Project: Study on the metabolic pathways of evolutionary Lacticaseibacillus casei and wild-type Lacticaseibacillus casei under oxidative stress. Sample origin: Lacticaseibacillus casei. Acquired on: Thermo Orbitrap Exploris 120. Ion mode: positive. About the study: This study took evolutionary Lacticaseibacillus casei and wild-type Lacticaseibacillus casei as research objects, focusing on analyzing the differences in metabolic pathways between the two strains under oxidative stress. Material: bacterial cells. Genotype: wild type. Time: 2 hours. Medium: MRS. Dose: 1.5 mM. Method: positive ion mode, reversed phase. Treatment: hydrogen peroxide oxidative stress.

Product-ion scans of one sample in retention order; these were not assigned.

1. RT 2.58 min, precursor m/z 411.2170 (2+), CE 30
86.0602 (44), 127.0866 (894), 128.0901 (37), 155.0815 (310), 171.0770 (38), 249.1455 (38), 266.1133 (85), 312.1671 (38), 339.1672 (32), 497.2838 (70), 554.3050 (116), 555.3058 (34), 650.3303 (61), 667.3525 (999), 668.3555 (300)

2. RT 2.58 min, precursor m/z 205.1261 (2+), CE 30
55.0543 (92), 72.0809 (999), 73.0842 (48), 84.0808 (560), 101.1073 (55), 110.0713 (51), 120.0806 (80), 129.1023 (267), 136.0759 (77), 147.1124 (85), 178.0616 (49), 179.0004 (31), 235.1550 (42), 263.1508 (96), 293.1499 (36), 310.1747 (121)

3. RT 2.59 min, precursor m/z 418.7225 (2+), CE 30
127.0866 (999), 141.1024 (115), 155.0815 (823), 208.1079 (108), 226.1186 (168), 255.1453 (87), 277.6557 (99), 283.1403 (84), 312.1671 (84), 329.1937 (163), 390.2109 (69), 554.3048 (405), 555.3069 (78), 594.3027 (70), 611.3264 (810), 612.3282 (200), 682.3632 (936), 683.3659 (271)

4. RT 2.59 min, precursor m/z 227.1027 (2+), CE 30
70.0651 (360), 75.0552 (73), 84.0445 (165), 86.0964 (999), 100.1117 (115), 110.0715 (188), 116.0704 (340), 129.1025 (67), 148.0792 (85), 167.0928 (66), 178.0607 (91), 181.0966 (177), 195.0877 (332), 209.0918 (329), 263.1504 (211), 266.1252 (174), 294.1203 (156), 323.1461 (127)

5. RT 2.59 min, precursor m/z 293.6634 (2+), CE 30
70.0651 (999), 72.0808 (251), 84.0446 (42), 84.0807 (343), 86.0599 (58), 86.0964 (82), 118.0862 (68), 120.0807 (106), 127.0868 (55), 129.1023 (358), 147.0763 (52), 186.1236 (80), 215.1390 (87), 266.1135 (41), 297.1556 (59), 343.1612 (64), 354.1750 (72), 372.1864 (180)

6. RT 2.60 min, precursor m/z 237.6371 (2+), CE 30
70.0651 (270), 72.0806 (137), 84.0442 (112), 84.0808 (126), 86.0964 (999), 102.0551 (167), 112.0871 (128), 129.1021 (199), 141.0661 (251), 159.0767 (173), 175.1188 (172), 191.0813 (184), 220.1185 (166), 268.1396 (172), 286.1489 (215), 288.2030 (414), 304.1610 (179), 417.2441 (183)

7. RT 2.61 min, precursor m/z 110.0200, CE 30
42.0338 (122), 68.9934 (63), 77.9987 (999), 82.9965 (32), 87.0040 (859), 88.0042 (52)

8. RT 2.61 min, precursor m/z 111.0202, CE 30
42.0338 (140), 77.9988 (175), 78.9989 (355), 79.9966 (30), 87.0040 (197), 88.0042 (999), 89.0019 (98), 90.0083 (61), 97.0095 (116), 99.0135 (59)

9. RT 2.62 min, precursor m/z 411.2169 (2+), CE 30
127.0866 (999), 128.0905 (58), 155.0815 (333), 171.0765 (42), 249.1446 (37), 266.1130 (123), 312.1673 (37), 329.1952 (38), 334.1787 (40), 339.1669 (37), 382.7038 (46), 497.2822 (107), 554.3046 (161), 555.3053 (42), 650.3242 (63), 667.3524 (987), 668.3546 (351), 669.3597 (65)

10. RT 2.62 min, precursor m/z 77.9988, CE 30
40.6208 (666), 46.7009 (773), 77.9987 (999)

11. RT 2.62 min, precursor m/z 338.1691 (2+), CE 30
84.0443 (999), 86.0963 (354), 102.0549 (960), 112.0869 (128), 130.0498 (656), 148.0604 (749), 157.1083 (84), 241.0821 (302), 241.1283 (128), 258.1558 (116), 259.0913 (92), 286.1506 (640), 371.2401 (634), 372.2426 (105), 399.2347 (443), 500.2828 (424), 501.2852 (102), 528.2783 (206)

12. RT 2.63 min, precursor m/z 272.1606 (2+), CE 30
70.0651 (999), 72.0807 (240), 75.0553 (96), 84.0807 (84), 86.0965 (688), 116.0705 (241), 129.1024 (147), 143.1178 (587), 169.1335 (736), 173.0921 (291), 175.1051 (95), 187.0713 (111), 197.1282 (282), 215.1385 (267), 244.1658 (187), 272.1617 (285), 301.1869 (110), 372.2229 (165)

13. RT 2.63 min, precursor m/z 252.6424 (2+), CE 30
60.0444 (999), 70.0288 (114), 70.0650 (167), 84.0807 (67), 86.0965 (282), 110.0715 (103), 129.1023 (89), 136.0756 (70), 156.0772 (65), 175.1185 (77), 189.0862 (96), 235.1194 (73), 271.1761 (64), 286.1517 (130), 288.2027 (221), 304.1621 (298), 399.2354 (91), 417.2455 (271)

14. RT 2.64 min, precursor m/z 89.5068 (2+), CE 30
42.0338 (163), 44.0495 (94), 68.9935 (80), 77.9988 (999), 78.5003 (35), 82.9965 (143), 87.0040 (766), 87.5050 (34), 89.5068 (85), 98.5121 (43), 113.9637 (489), 131.9744 (81)

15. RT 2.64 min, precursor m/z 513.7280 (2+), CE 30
127.0868 (54), 143.0812 (105), 147.0764 (85), 155.0814 (74), 171.0763 (323), 242.1135 (74), 260.1241 (999), 261.1265 (61), 339.1657 (126), 370.1726 (51), 396.1875 (55), 436.1831 (56), 454.1923 (99), 467.2258 (78), 528.2421 (90), 542.2215 (60), 639.2759 (170), 767.3373 (52)

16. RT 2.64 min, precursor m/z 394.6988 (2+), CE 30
84.0809 (93), 86.0600 (888), 86.0964 (405), 129.1023 (284), 143.0815 (112), 143.1179 (823), 171.0764 (80), 171.1130 (115), 245.1232 (130), 309.6459 (999), 310.1469 (282), 448.2145 (161), 489.2412 (72), 505.2361 (728), 506.2402 (148), 601.2598 (92), 618.2840 (719), 619.2867 (160)

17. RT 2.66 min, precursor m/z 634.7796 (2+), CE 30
143.0821 (107), 147.0769 (87), 171.0765 (328), 226.1176 (59), 242.1142 (87), 260.1241 (999), 261.1270 (89), 283.1030 (62), 301.1161 (46), 340.1624 (73), 357.1411 (98), 423.1967 (50), 431.1886 (107), 451.1920 (200), 542.2211 (197), 801.3359 (45), 881.3626 (49), 1009.4320 (62)

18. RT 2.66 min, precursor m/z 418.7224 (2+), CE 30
127.0866 (999), 141.1025 (116), 155.0815 (911), 208.1081 (103), 226.1183 (190), 255.1449 (114), 277.6565 (106), 283.1399 (89), 312.1674 (75), 329.1935 (155), 390.2124 (116), 554.3041 (425), 555.3060 (110), 594.3018 (75), 611.3260 (866), 612.3298 (241), 682.3630 (988), 683.3667 (284)

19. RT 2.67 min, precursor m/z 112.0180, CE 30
42.0339 (104), 70.0652 (33), 70.9419 (99), 70.9580 (40), 78.9991 (48), 79.9967 (338), 88.0043 (99), 89.0020 (999), 91.0091 (33), 98.0073 (118), 100.0135 (45), 101.0118 (44)

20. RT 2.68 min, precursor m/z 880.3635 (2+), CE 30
171.0765 (494), 258.1084 (839), 300.1195 (408), 415.1448 (456), 626.7807 (366), 658.7811 (999), 659.2759 (387), 710.3534 (592), 774.3557 (953), 787.3324 (477), 838.4144 (630), 902.4146 (783), 953.4428 (483), 1017.4353 (541), 1252.5592 (733), 1253.5505 (312), 1316.5546 (608), 1317.5708 (310)

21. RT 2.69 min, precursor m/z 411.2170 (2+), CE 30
86.0599 (48), 127.0866 (880), 128.0902 (39), 155.0815 (279), 171.0769 (33), 249.1451 (40), 312.1685 (30), 334.1791 (38), 382.7065 (36), 396.1873 (32), 497.2830 (101), 554.3051 (123), 555.3066 (36), 650.3243 (64), 667.3524 (999), 668.3552 (265)

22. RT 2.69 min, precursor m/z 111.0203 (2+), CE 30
77.9988 (206), 78.5003 (201), 78.9989 (377), 79.9967 (46), 87.0040 (194), 87.5054 (199), 88.0042 (999), 89.0018 (105), 90.0082 (94), 90.5069 (371), 97.0095 (128), 99.0135 (90), 99.5122 (655), 100.5099 (69), 113.9636 (82), 115.9641 (119), 133.9746 (140), 138.9801 (83)

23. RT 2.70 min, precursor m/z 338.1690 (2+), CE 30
84.0444 (872), 84.0809 (105), 86.0964 (423), 102.0549 (999), 112.0870 (95), 129.1026 (107), 130.0499 (647), 148.0604 (701), 157.1086 (84), 241.0824 (250), 241.1297 (119), 269.1244 (106), 286.1506 (591), 371.2402 (563), 372.2431 (114), 399.2350 (453), 500.2824 (419), 528.2774 (207)

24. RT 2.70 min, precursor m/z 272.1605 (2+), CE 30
70.0652 (999), 72.0808 (136), 75.0555 (66), 84.0807 (84), 86.0964 (425), 116.0706 (97), 129.1017 (100), 143.1179 (454), 169.1335 (631), 173.0925 (92), 175.1203 (266), 197.1284 (242), 215.1390 (87), 226.1557 (63), 244.1654 (139), 255.1429 (74), 301.1880 (76), 372.2237 (150)

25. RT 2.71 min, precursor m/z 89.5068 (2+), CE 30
42.0338 (151), 44.0495 (140), 68.9935 (92), 77.9988 (999), 78.4999 (47), 82.9966 (97), 87.0040 (890), 87.5053 (43), 89.5068 (85), 96.0092 (36), 98.5121 (61), 113.9636 (540), 131.9740 (88)

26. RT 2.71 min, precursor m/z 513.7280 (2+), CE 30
127.0866 (61), 129.0663 (60), 129.1021 (59), 143.0818 (120), 147.0767 (83), 171.0764 (392), 226.1182 (84), 242.1140 (74), 260.1241 (999), 261.1264 (86), 268.1293 (64), 339.1663 (110), 431.1903 (53), 454.1938 (137), 467.2251 (80), 528.2419 (135), 639.2747 (185), 767.3312 (54)

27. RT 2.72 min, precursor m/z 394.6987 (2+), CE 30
84.0808 (72), 86.0600 (827), 86.0965 (407), 129.1023 (72), 143.0813 (115), 143.1179 (669), 171.1126 (74), 245.1241 (154), 300.6410 (57), 309.6458 (999), 310.1468 (233), 311.1606 (60), 448.2139 (162), 489.2423 (57), 505.2363 (667), 506.2398 (158), 618.2847 (536), 619.2873 (138)

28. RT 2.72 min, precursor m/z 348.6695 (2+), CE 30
84.0445 (191), 86.0601 (96), 86.0963 (257), 90.0549 (420), 101.0708 (114), 127.0866 (469), 129.1023 (60), 130.0500 (72), 147.0765 (302), 148.0606 (192), 155.0815 (296), 171.0772 (77), 173.1284 (999), 174.1313 (87), 201.1232 (128), 226.1182 (65), 268.1282 (88), 325.1508 (202)

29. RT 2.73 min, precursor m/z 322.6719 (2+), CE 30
70.0652 (153), 72.0810 (68), 75.0554 (72), 84.0808 (95), 86.0600 (697), 86.0964 (626), 129.1018 (84), 143.1179 (999), 144.1214 (71), 171.0764 (88), 171.1133 (120), 175.1191 (281), 237.6190 (635), 238.1213 (117), 361.1832 (443), 457.2051 (107), 474.2304 (595), 475.2331 (135)

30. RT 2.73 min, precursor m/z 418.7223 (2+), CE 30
127.0866 (999), 141.1023 (88), 155.0815 (792), 169.0609 (65), 208.1082 (90), 226.1184 (193), 255.1459 (80), 277.6560 (89), 283.1386 (72), 312.1659 (78), 329.1935 (226), 457.2501 (79), 554.3050 (362), 555.3038 (110), 611.3263 (754), 612.3254 (215), 682.3633 (863), 683.3621 (291)

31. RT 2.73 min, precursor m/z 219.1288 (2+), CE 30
70.0652 (234), 72.0809 (35), 74.0602 (37), 86.0965 (999), 87.0999 (42), 110.0713 (283), 120.0807 (162), 156.0768 (793), 157.0806 (47), 157.1335 (471), 158.1375 (51), 166.0616 (59), 235.1191 (382), 236.1218 (39), 253.1296 (239)

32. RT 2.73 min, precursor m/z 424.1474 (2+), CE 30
101.0709 (230), 102.0549 (582), 120.0808 (686), 129.0658 (75), 130.0499 (999), 147.0764 (577), 165.1022 (210), 199.0708 (73), 241.0817 (317), 259.1084 (199), 276.1343 (266), 310.1041 (125), 328.1263 (119), 345.1556 (292), 421.1370 (94), 428.1912 (73), 439.1487 (95), 474.1959 (134)

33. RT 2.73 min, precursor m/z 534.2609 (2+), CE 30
127.0867 (999), 129.1023 (524), 143.1178 (162), 155.0816 (998), 186.1235 (320), 191.0663 (221), 208.1075 (180), 226.1186 (319), 245.0768 (193), 255.1436 (169), 283.1404 (272), 449.2102 (159), 544.2693 (148), 595.3187 (167), 601.2937 (235), 785.3794 (260), 842.3989 (300), 913.4374 (222)

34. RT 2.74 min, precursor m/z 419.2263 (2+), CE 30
127.0866 (999), 141.1022 (98), 155.0815 (851), 169.0606 (113), 208.1079 (100), 226.1187 (189), 255.1454 (120), 277.6558 (157), 283.1393 (101), 329.1934 (277), 457.2524 (90), 554.3036 (338), 555.2998 (168), 611.3260 (618), 612.3218 (273), 682.3636 (723), 683.3605 (361), 684.3600 (87)

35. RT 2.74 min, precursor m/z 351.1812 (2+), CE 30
86.0601 (464), 86.0965 (273), 129.1021 (53), 143.1179 (514), 171.1125 (54), 189.1237 (110), 221.1284 (79), 266.1296 (465), 266.6306 (94), 267.1339 (999), 297.1445 (106), 315.1551 (194), 361.1819 (59), 418.2048 (380), 419.2062 (54), 514.2251 (53), 531.2527 (316), 532.2555 (63)

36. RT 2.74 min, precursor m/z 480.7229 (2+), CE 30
110.0713 (58), 129.1023 (148), 141.1025 (78), 156.1022 (62), 201.1234 (999), 201.1472 (49), 202.1270 (66), 229.1183 (171), 286.1392 (70), 294.6404 (70), 442.2054 (82), 471.2334 (55), 489.2419 (111), 586.2584 (152), 588.2748 (264), 589.2791 (57), 732.3276 (422), 733.3312 (81)

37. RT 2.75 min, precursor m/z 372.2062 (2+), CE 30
84.0808 (80), 86.0599 (72), 86.0964 (339), 101.0709 (558), 115.0863 (54), 129.0658 (422), 129.1021 (124), 155.0815 (90), 200.1028 (53), 204.1343 (132), 228.0978 (67), 246.1069 (54), 261.1559 (99), 356.1928 (80), 374.2034 (999), 375.2071 (131), 544.3116 (77), 615.3476 (90)

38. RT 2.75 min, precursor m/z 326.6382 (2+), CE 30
70.0288 (138), 70.0652 (242), 75.0552 (133), 86.0964 (999), 110.0713 (284), 127.0503 (246), 145.0608 (251), 173.0555 (277), 178.0606 (164), 189.5931 (130), 195.0877 (332), 217.6106 (255), 218.1026 (195), 226.6162 (565), 227.1166 (119), 263.1503 (326), 349.1263 (116), 367.1360 (196)

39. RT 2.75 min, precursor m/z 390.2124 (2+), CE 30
86.0965 (138), 127.0866 (999), 141.1024 (159), 155.0815 (819), 169.0971 (103), 208.1081 (87), 226.1189 (186), 249.1443 (96), 255.1455 (116), 312.1664 (132), 329.1928 (108), 400.2313 (99), 497.2833 (398), 498.2859 (111), 554.3048 (685), 555.3059 (189), 625.3417 (832), 626.3443 (220)

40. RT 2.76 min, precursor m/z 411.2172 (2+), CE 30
86.0601 (56), 127.0866 (878), 129.1019 (34), 155.0815 (311), 249.1454 (38), 334.1793 (35), 382.7065 (32), 497.2831 (87), 554.3036 (133), 555.3058 (33), 650.3264 (53), 667.3522 (999), 668.3552 (254)

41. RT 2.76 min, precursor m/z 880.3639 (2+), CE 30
171.0763 (435), 258.1084 (579), 300.1186 (326), 415.1451 (342), 626.7833 (305), 658.7803 (714), 659.2813 (341), 710.3589 (607), 774.3558 (999), 775.3570 (278), 787.3329 (464), 787.8312 (275), 838.4189 (356), 902.4168 (508), 1017.4451 (328), 1252.5543 (618), 1316.5557 (563), 1317.5643 (279)

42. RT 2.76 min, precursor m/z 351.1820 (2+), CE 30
86.0600 (855), 86.0964 (579), 130.0499 (182), 143.1178 (999), 147.0764 (427), 171.1127 (103), 177.1020 (210), 189.1227 (91), 266.1295 (837), 266.6312 (202), 267.1338 (938), 315.1543 (169), 361.1829 (117), 418.2046 (670), 419.2077 (101), 514.2251 (135), 531.2520 (667), 532.2570 (162)

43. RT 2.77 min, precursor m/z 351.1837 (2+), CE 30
86.0600 (825), 86.0964 (573), 120.0807 (88), 130.0498 (243), 143.1178 (999), 147.0764 (474), 171.1127 (110), 177.1023 (257), 266.1296 (819), 266.6308 (168), 267.1338 (789), 315.1547 (154), 361.1834 (98), 418.2044 (677), 419.2069 (105), 514.2253 (141), 531.2516 (674), 532.2548 (171)

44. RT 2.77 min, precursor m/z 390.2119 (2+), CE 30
127.0865 (999), 141.1021 (133), 155.0814 (830), 169.0967 (83), 208.1081 (116), 226.1184 (174), 249.1454 (94), 255.1449 (131), 283.1405 (85), 312.1665 (113), 329.1938 (97), 400.2300 (97), 497.2830 (422), 498.2864 (109), 554.3043 (673), 555.3073 (214), 625.3412 (824), 626.3439 (287)

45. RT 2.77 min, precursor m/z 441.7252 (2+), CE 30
127.0867 (192), 141.1022 (317), 155.0817 (217), 169.0971 (221), 226.1186 (156), 242.1134 (266), 244.1292 (164), 343.1726 (288), 357.1442 (147), 369.6991 (235), 405.1670 (183), 413.2644 (182), 513.2782 (452), 570.2996 (999), 571.3031 (241), 641.3365 (743), 642.3396 (187), 738.3853 (119)

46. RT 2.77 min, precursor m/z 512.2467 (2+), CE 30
127.0870 (61), 141.1024 (85), 169.0967 (128), 171.0760 (83), 244.1291 (312), 305.6511 (153), 315.1764 (98), 343.1723 (257), 362.1756 (60), 381.6797 (94), 414.1974 (132), 485.2453 (66), 495.2310 (111), 514.2419 (94), 610.2954 (114), 752.3687 (293), 780.3635 (999), 781.3668 (279)

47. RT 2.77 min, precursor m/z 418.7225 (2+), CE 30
127.0866 (999), 141.1022 (103), 155.0814 (842), 208.1087 (105), 226.1184 (165), 255.1446 (113), 278.1493 (116), 283.1400 (90), 329.1931 (290), 458.2361 (189), 554.3036 (145), 555.2903 (315), 611.3260 (265), 612.3125 (465), 613.3123 (94), 682.3643 (275), 683.3502 (556), 684.3519 (153)

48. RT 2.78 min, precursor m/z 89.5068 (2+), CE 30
42.0338 (164), 44.0495 (169), 68.9935 (69), 77.9988 (999), 78.4999 (34), 82.9967 (110), 87.0040 (929), 87.5053 (46), 89.5068 (72), 98.5117 (67), 113.9636 (521), 131.9745 (81)

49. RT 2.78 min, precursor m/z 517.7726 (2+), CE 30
127.0867 (155), 129.1022 (241), 147.1129 (114), 155.0818 (128), 226.1548 (96), 244.1656 (335), 268.1403 (87), 301.1869 (270), 320.1770 (82), 517.7724 (999), 566.2679 (268), 639.3456 (174), 706.3629 (314), 707.3613 (87), 734.3568 (134), 763.3832 (197), 791.3795 (383), 792.3812 (110)

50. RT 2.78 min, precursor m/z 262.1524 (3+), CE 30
84.0444 (999), 86.0964 (949), 102.0551 (80), 112.0869 (275), 115.0866 (100), 141.0659 (77), 143.1179 (228), 175.1190 (256), 185.1034 (180), 234.6376 (96), 243.1509 (458), 243.6521 (123), 272.1721 (116), 299.6929 (222), 328.2040 (557), 328.7047 (172), 329.1935 (313), 468.2690 (144)

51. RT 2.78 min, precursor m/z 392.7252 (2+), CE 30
84.0443 (141), 86.0964 (402), 102.0551 (176), 112.0870 (141), 115.0865 (76), 143.1179 (99), 175.1188 (150), 328.2036 (378), 328.7054 (108), 329.1939 (332), 354.1949 (76), 383.7189 (249), 384.2162 (170), 392.7248 (999), 468.2679 (209), 495.2661 (99), 628.3434 (72), 638.3724 (141)

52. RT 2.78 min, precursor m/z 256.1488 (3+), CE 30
84.0444 (930), 86.0964 (999), 87.0999 (69), 112.0870 (236), 115.0864 (84), 127.0868 (69), 143.1176 (197), 175.1190 (248), 185.1032 (158), 234.6371 (116), 243.1508 (349), 243.6520 (67), 272.1707 (88), 299.6927 (124), 328.2032 (297), 328.7039 (89), 329.1933 (286), 468.2687 (94)

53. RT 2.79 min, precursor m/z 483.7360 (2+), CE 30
127.0866 (104), 171.0766 (78), 187.1077 (999), 305.6505 (81), 315.1765 (129), 343.1725 (239), 357.1767 (162), 381.6783 (107), 454.2296 (183), 485.2467 (113), 495.2322 (131), 513.2415 (894), 514.2447 (155), 610.2958 (148), 752.3681 (397), 753.3708 (132), 780.3640 (591), 781.3649 (185)

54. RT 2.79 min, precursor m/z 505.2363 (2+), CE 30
126.0550 (884), 127.0865 (111), 129.1023 (119), 138.0549 (999), 144.0656 (266), 155.0818 (117), 168.0655 (380), 186.0758 (296), 187.1077 (227), 204.0866 (648), 247.1071 (130), 371.2048 (184), 421.2076 (208), 433.2081 (115), 451.2201 (153), 489.2671 (356), 603.3094 (116), 674.3367 (130)

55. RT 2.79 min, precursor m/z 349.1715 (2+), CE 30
84.0444 (448), 86.0602 (154), 86.0963 (137), 90.0550 (877), 101.0710 (269), 127.0867 (999), 147.0765 (685), 155.0815 (630), 171.0762 (155), 226.1184 (183), 268.1290 (160), 285.1557 (94), 325.1505 (385), 326.1545 (79), 355.1620 (105), 422.2014 (81), 436.1803 (86), 439.2279 (136)

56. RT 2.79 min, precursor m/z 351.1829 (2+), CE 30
86.0600 (850), 86.0964 (549), 130.0497 (109), 143.1179 (999), 147.0764 (277), 171.0765 (77), 171.1125 (111), 177.1023 (146), 232.1400 (77), 266.1295 (872), 266.6310 (173), 267.1335 (183), 361.1835 (117), 418.2044 (655), 419.2053 (96), 514.2269 (127), 531.2523 (730), 532.2552 (192)

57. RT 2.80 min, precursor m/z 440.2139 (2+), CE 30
110.0713 (477), 127.0868 (197), 143.1179 (999), 171.1128 (426), 199.1078 (238), 217.1184 (917), 267.1083 (335), 304.6380 (214), 346.1555 (241), 355.1612 (564), 355.6627 (162), 356.1454 (261), 396.1515 (346), 424.1461 (301), 465.2094 (436), 493.2036 (559), 612.2605 (251), 709.3140 (309)

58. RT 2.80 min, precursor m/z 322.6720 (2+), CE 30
68.0495 (50), 70.0652 (76), 86.0600 (645), 86.0964 (600), 143.1178 (999), 158.0928 (44), 171.0759 (77), 171.1126 (114), 175.1189 (242), 237.6189 (717), 238.1205 (151), 300.1188 (55), 304.1612 (63), 361.1830 (466), 362.1855 (67), 457.2043 (126), 474.2306 (635), 475.2333 (110)

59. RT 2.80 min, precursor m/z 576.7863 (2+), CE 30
127.0866 (134), 155.0813 (109), 198.1234 (118), 226.1185 (538), 242.1134 (123), 244.1652 (183), 259.1402 (202), 283.1408 (154), 414.2349 (995), 415.2370 (127), 496.2473 (156), 504.7589 (151), 542.2942 (151), 726.3776 (576), 727.3834 (154), 783.3992 (999), 784.4011 (266), 894.4321 (255)

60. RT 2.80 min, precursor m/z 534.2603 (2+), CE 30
127.0866 (999), 129.1022 (540), 155.0815 (987), 186.1239 (297), 189.0874 (155), 208.1085 (123), 212.1026 (130), 226.1183 (279), 283.1403 (221), 354.2138 (110), 534.2624 (122), 544.2731 (162), 601.2910 (188), 688.3266 (121), 785.3781 (315), 842.4006 (250), 843.4026 (113), 913.4366 (222)

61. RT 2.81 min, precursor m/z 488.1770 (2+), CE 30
102.0550 (264), 120.0808 (621), 129.0658 (198), 129.1019 (145), 130.0499 (999), 147.0763 (980), 165.1025 (175), 240.0983 (201), 241.0814 (512), 258.1071 (160), 259.1088 (192), 276.1345 (304), 310.1021 (147), 328.1194 (181), 345.1553 (231), 352.1138 (141), 474.1991 (200), 603.2394 (176)

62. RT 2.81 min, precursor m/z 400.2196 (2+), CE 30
86.0602 (50), 86.0963 (82), 101.0710 (80), 127.0866 (401), 129.0659 (63), 129.1022 (117), 147.0764 (59), 155.0815 (999), 169.1336 (78), 197.1283 (54), 226.1548 (206), 236.1396 (46), 244.1290 (48), 254.1497 (253), 311.1716 (82), 343.1983 (54), 400.2218 (116), 431.2255 (124)

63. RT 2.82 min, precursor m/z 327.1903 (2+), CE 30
70.0651 (842), 72.0808 (999), 86.0964 (119), 127.0865 (196), 129.1022 (117), 141.1023 (141), 155.0814 (126), 157.0966 (108), 249.1451 (488), 249.6465 (104), 255.1449 (79), 312.1672 (79), 329.1932 (340), 400.2302 (776), 401.2329 (140), 497.2832 (223), 554.3043 (539), 555.3072 (134)

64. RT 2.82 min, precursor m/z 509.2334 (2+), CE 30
127.0503 (76), 173.0557 (272), 183.1120 (87), 201.1234 (206), 258.1448 (410), 294.6401 (76), 345.1880 (93), 442.2048 (136), 471.2299 (86), 489.2417 (205), 586.2578 (337), 587.2627 (70), 588.2736 (436), 589.2747 (93), 675.3052 (132), 714.3148 (110), 732.3273 (999), 733.3298 (254)

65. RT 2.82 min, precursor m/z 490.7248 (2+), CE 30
109.0283 (97), 126.0550 (719), 129.1022 (109), 138.0550 (798), 144.0656 (201), 150.0550 (147), 168.0656 (434), 186.0760 (247), 204.0865 (386), 210.0760 (135), 261.1560 (106), 327.1664 (189), 355.1611 (89), 389.2147 (85), 401.2032 (172), 418.2298 (999), 419.2310 (147), 532.2731 (178)

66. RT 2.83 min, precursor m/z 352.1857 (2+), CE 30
86.0600 (958), 86.0964 (618), 87.0633 (167), 87.0999 (106), 143.1179 (999), 144.1217 (286), 171.1124 (84), 266.1297 (388), 266.6310 (732), 267.1326 (156), 362.1881 (90), 418.2044 (455), 419.2077 (448), 420.2103 (81), 515.2299 (139), 531.2522 (264), 532.2548 (589), 533.2559 (123)

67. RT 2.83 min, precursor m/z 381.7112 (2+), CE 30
84.0445 (37), 84.0809 (74), 86.0964 (80), 119.0491 (37), 129.1022 (380), 136.0757 (999), 137.0794 (57), 147.0440 (99), 181.0971 (156), 215.1391 (217), 239.1142 (46), 239.1504 (133), 240.1331 (105), 244.1648 (36), 297.1438 (66), 343.2354 (49), 367.2097 (37), 582.3229 (45)

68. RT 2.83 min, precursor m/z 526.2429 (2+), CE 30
126.0547 (208), 127.0866 (497), 129.1023 (137), 138.0547 (223), 155.0816 (325), 168.0657 (177), 189.0872 (307), 204.0872 (157), 286.1397 (496), 329.1554 (142), 341.2180 (262), 383.6782 (172), 489.2685 (217), 694.3688 (150), 766.3493 (999), 767.3536 (337), 825.3896 (125), 896.4419 (229)

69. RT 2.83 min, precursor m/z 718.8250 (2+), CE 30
169.0974 (241), 171.0765 (306), 244.1292 (854), 414.1981 (531), 448.1991 (399), 511.2511 (999), 533.2331 (365), 628.2691 (502), 654.7948 (349), 681.3194 (400), 728.3329 (218), 756.3277 (476), 798.3389 (402), 895.3933 (309), 926.3965 (400), 1023.4622 (239), 1065.4606 (391), 1193.5155 (387)

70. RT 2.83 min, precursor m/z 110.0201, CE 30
42.0338 (120), 68.9934 (56), 77.9987 (999), 87.0040 (865), 88.0042 (61), 90.0081 (31), 110.0200 (32)

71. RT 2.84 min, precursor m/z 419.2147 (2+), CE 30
115.0866 (246), 127.0865 (999), 155.0814 (891), 175.1188 (222), 226.1184 (383), 269.1416 (179), 272.1708 (172), 277.6559 (197), 312.1662 (153), 329.1931 (878), 440.2252 (256), 457.2513 (216), 458.2368 (158), 554.3052 (265), 555.2916 (377), 612.3112 (563), 683.3481 (658), 684.3516 (153)

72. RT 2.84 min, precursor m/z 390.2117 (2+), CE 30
86.0964 (220), 115.0866 (238), 127.0866 (999), 129.1022 (173), 155.0814 (778), 172.1077 (195), 175.1190 (278), 226.1183 (331), 269.1413 (210), 272.1718 (200), 312.1662 (220), 329.1934 (955), 440.2255 (364), 457.2517 (245), 497.2827 (376), 554.3044 (633), 625.3417 (645), 626.3463 (180)

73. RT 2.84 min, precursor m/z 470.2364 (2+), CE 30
127.0868 (421), 147.0764 (892), 155.0815 (527), 169.0966 (207), 171.0762 (296), 173.0925 (372), 197.1035 (416), 214.1303 (205), 226.1189 (221), 244.1297 (327), 260.1241 (246), 361.6824 (277), 597.3082 (315), 625.3044 (999), 626.3057 (247), 765.3993 (733), 766.4008 (244), 793.3904 (292)

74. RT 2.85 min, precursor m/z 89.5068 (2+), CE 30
42.0338 (151), 44.0494 (209), 68.9935 (62), 77.9987 (999), 78.5007 (50), 82.9965 (71), 87.0040 (793), 87.5054 (49), 89.5067 (78), 98.5120 (58), 113.9637 (426), 131.9745 (82)
